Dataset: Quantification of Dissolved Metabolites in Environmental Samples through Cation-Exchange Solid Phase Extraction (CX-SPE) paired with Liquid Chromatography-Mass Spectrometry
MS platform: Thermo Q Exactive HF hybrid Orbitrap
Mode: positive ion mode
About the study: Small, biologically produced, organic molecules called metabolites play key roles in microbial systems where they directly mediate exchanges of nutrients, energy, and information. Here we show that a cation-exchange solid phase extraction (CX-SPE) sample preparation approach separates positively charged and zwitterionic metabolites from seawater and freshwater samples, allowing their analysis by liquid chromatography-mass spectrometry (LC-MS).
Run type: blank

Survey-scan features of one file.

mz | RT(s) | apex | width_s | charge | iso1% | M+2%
406.057 | 427 | 1.7e4 | 8 | - | - | -
216.124 | 427 | 1.7e4 | 7 | - | - | -
352.047 | 427 | 1.6e4 | 8 | - | - | -
382.201 | 428 | 3.6e4 | 42 | - | - | -
369.101 | 428 | 2.4e4 | 12 | - | - | -
161.096 | 428 | 2.2e4 | 23 | - | - | -
657.255 | 428 | 2.1e4 | 33 | - | - | -
502.920 | 428 | 2.1e4 | 19 | - | - | -
152.071 | 428 | 1.9e4 | 32 | - | - | -
234.185 | 428 | 1.7e4 | 14 | - | - | -
147.080 | 428 | 1.6e4 | 6 | - | - | -
258.243 | 428 | 1.6e4 | 7 | - | - | -
120.066 | 429 | 6.7e4 | 245 | - | - | -
252.159 | 429 | 4.0e4 | 11 | - | - | -
261.160 | 429 | 2.1e4 | 20 | - | - | -
209.129 | 429 | 2.1e4 | 22 | - | - | -
194.129 | 429 | 2.0e4 | 20 | - | - | -
561.082 | 429 | 1.7e4 | 10 | - | - | -
148.112 | 429 | 1.5e4 | 10 | - | - | -
181.097 | 430 | 2.5e4 | 133 | - | - | -
244.133 | 430 | 2.0e4 | 21 | - | - | -
156.102 | 431 | 1.7e4 | 21 | - | - | -
76.076 | 432 | 3.3e4 | 18 | - | - | -
89.060 | 433 | 1.8e4 | 11 | - | - | -
82.053 | 433 | 1.5e4 | 18 | - | - | -
210.185 | 434 | 1.6e4 | 9 | - | - | -
506.039 | 435 | 1.7e4 | 17 | - | - | -
245.096 | 436 | 2.5e4 | 70 | - | - | -
187.144 | 436 | 1.6e4 | 10 | - | - | -
294.033 | 437 | 5.2e4 | 185 | - | - | -
212.901 | 437 | 2.5e4 | 54 | - | - | -
147.984 | 437 | 2.0e4 | 41 | - | - | -
340.619 | 437 | 1.9e4 | 14 | - | - | -
158.118 | 437 | 1.8e4 | 6 | - | - | -
536.165 | 437 | 1.7e4 | 10 | - | - | -
211.294 | 438 | 2.7e4 | 34 | - | - | -
453.190 | 438 | 2.0e4 | 18 | - | - | -
97.065 | 438 | 1.7e4 | 8 | - | - | -
372.187 | 440 | 4.8e4 | 12 | - | - | -
68.050 | 440 | 3.0e4 | 310 | - | - | -
158.081 | 440 | 2.4e4 | 99 | - | - | -
130.061 | 440 | 2.4e4 | 18 | - | - | -
138.969 | 440 | 2.1e4 | 5 | - | - | -
416.021 | 440 | 2.0e4 | 11 | - | - | -
349.994 | 441 | 2.1e4 | 39 | - | - | -
149.060 | 441 | 2.0e4 | 7 | - | - | -
178.108 | 442 | 1.0e5 | 4 | - | - | -
117.066 | 442 | 1.0e5 | 5 | - | - | -
138.103 | 442 | 9.6e4 | 7 | - | - | -
99.067 | 442 | 9.2e4 | 6 | - | - | -
149.082 | 442 | 8.9e4 | 6 | - | - | -
150.103 | 442 | 8.9e4 | 9 | - | - | -
89.072 | 442 | 8.6e4 | 7 | - | - | -
164.093 | 442 | 8.6e4 | 4 | - | - | -
139.098 | 442 | 8.2e4 | 6 | - | - | -
181.109 | 442 | 8.0e4 | 4 | - | - | -
128.082 | 442 | 7.8e4 | 88 | - | - | -
168.113 | 442 | 7.5e4 | 5 | - | - | -
99.092 | 442 | 7.4e4 | 7 | - | - | -
175.098 | 442 | 7.3e4 | 5 | - | - | -
167.093 | 442 | 7.1e4 | 6 | - | - | -
138.066 | 442 | 6.9e4 | 5 | - | - | -
142.098 | 442 | 6.7e4 | 7 | - | - | -
100.087 | 442 | 6.3e4 | 7 | - | - | -
100.051 | 442 | 6.1e4 | 4 | - | - | -
198.124 | 442 | 6.0e4 | 84 | - | - | -
229.118 | 442 | 5.9e4 | 34 | - | - | -
145.097 | 442 | 5.7e4 | 5 | - | - | -
108.056 | 442 | 5.7e4 | 11 | - | - | -
131.082 | 442 | 5.6e4 | 4 | - | - | -
140.118 | 442 | 4.8e4 | 5 | - | - | -
207.124 | 442 | 4.8e4 | 6 | - | - | -
117.103 | 442 | 4.6e4 | 7 | - | - | -
202.109 | 442 | 4.2e4 | 5 | - | - | -
143.118 | 442 | 4.1e4 | 10 | - | - | -
177.114 | 442 | 4.0e4 | 15 | - | - | -
227.162 | 442 | 3.5e4 | 29 | - | - | -
134.071 | 442 | 3.4e4 | 31 | - | - | -
246.134 | 442 | 3.4e4 | 15 | - | - | -
170.129 | 442 | 3.2e4 | 11 | - | - | -
152.118 | 442 | 3.1e4 | 5 | - | - | -
141.066 | 442 | 3.0e4 | 18 | - | - | -
239.149 | 442 | 2.9e4 | 26 | - | - | -
180.113 | 442 | 2.9e4 | 131 | - | - | -
421.049 | 442 | 2.5e4 | 11 | - | - | -
155.082 | 442 | 2.1e4 | 8 | - | - | -
208.181 | 442 | 2.0e4 | 10 | - | - | -
169.097 | 442 | 1.9e4 | 13 | - | - | -
244.118 | 442 | 1.9e4 | 5 | - | - | -
128.071 | 443 | 2.9e4 | 60 | - | - | -
297.160 | 443 | 2.5e4 | 10 | - | - | -
135.067 | 443 | 2.8e4 | 13 | - | - | -
216.124 | 443 | 2.3e4 | 10 | - | - | -
112.062 | 444 | 9.2e4 | 9 | - | - | -
96.056 | 444 | 7.2e4 | 13 | - | - | -
117.049 | 444 | 3.7e4 | 13 | - | - | -
61.068 | 444 | 2.5e4 | 21 | - | - | -
171.085 | 444 | 2.5e4 | 31 | - | - | -
122.060 | 444 | 2.4e4 | 26 | - | - | -
113.046 | 444 | 2.1e4 | 7 | - | - | -
